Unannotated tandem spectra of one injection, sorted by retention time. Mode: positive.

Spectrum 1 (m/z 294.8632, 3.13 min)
     peak_mz       Height
=========================
     114.083           35
     115.037           29
     123.117           44
     143.095           56
     145.048          100
     193.088           34
     202.106           75
     203.155           30
     216.119           58
     228.127           28

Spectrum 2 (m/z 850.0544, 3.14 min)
     peak_mz       Height
=========================
     144.989           25
     173.995           24
     228.044           32
     311.199           32
     655.995           28
     675.988           36
     676.031           32
     755.205           30
     807.998          100
     808.988           47

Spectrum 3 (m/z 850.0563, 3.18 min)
     peak_mz       Height
=========================
     206.757           32
     367.160           26
     436.746           36
     583.978           35
     599.135           29
     676.999           24
     683.727           25
     794.409           26
     808.000          100
     809.016           33

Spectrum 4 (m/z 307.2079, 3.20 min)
     peak_mz       Height
=========================
      95.087           23
      99.044           46
     101.023           25
     115.039           50
     116.106          100
     123.116           60
     145.049           83
     159.065           40
     202.106           98
     216.120           23

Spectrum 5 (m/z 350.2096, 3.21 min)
     peak_mz       Height
=========================
      99.043           38
     102.089           21
     115.071           23
     123.117           38
     143.093          100
     145.049           31
     159.070           61
     200.915           21
     202.109           76
     216.128           33

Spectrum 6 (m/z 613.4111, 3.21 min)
     peak_mz       Height
=========================
     116.108          100
     117.115           41
     197.029           40
     216.125           43
     272.191           45
     321.904           45
     401.117           49
     434.818           42
     499.184           35
     539.416           58

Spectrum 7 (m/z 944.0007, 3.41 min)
     peak_mz       Height
=========================
     158.968           35
     258.783           37
     308.292           30
     395.473           28
     444.383           28
     478.186           26
     479.069           26
     498.451           32
     645.688           27
     943.992          100

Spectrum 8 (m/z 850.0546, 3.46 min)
     peak_mz       Height
=========================
     146.997           38
     285.182           39
     494.805           41
     556.885           37
     564.421           38
     635.939           41
     677.010           40
     683.692           44
     804.652           41
     807.989          100

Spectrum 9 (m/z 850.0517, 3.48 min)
     peak_mz       Height
=========================
     135.008           27
     208.883           21
     266.930           22
     441.058           26
     543.940           23
     543.984           29
     675.899           29
     675.996           30
     808.000          100
     809.013           22

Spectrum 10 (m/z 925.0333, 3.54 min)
     peak_mz       Height
=========================
     341.940            4
     433.934            4
     545.935            3
     565.961            6
     566.951            5
     677.982            9
     789.992           11
     922.010          100
     922.174            3
     923.008           38

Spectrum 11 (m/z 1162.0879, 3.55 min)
     peak_mz       Height
=========================
     181.047           26
     182.058           15
     225.891           15
     239.080           15
     241.068          100
     242.072           43
     264.047           16
     544.819           16
     746.713           16
     936.586           15

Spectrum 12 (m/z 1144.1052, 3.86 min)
     peak_mz       Height
=========================
      54.940           31
     166.149           31
     202.937           27
     221.110           27
     223.092          100
     224.101           36
     427.779           32
     943.965           56
     948.771           27
     977.150           33

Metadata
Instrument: maXis
Preparation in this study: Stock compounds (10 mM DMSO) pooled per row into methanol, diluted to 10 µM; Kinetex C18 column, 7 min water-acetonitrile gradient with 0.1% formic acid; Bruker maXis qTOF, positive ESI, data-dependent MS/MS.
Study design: A library of known pharmacologically active compounds was pooled by plate row and analysed by LC-MS/MS to build reference spectra for a spectral library. Each run holds a pool of compounds from one library stock plate, with no biological comparison.
Sample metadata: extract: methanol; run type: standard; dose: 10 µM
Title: NIH Pharmacologically Active Library
Repository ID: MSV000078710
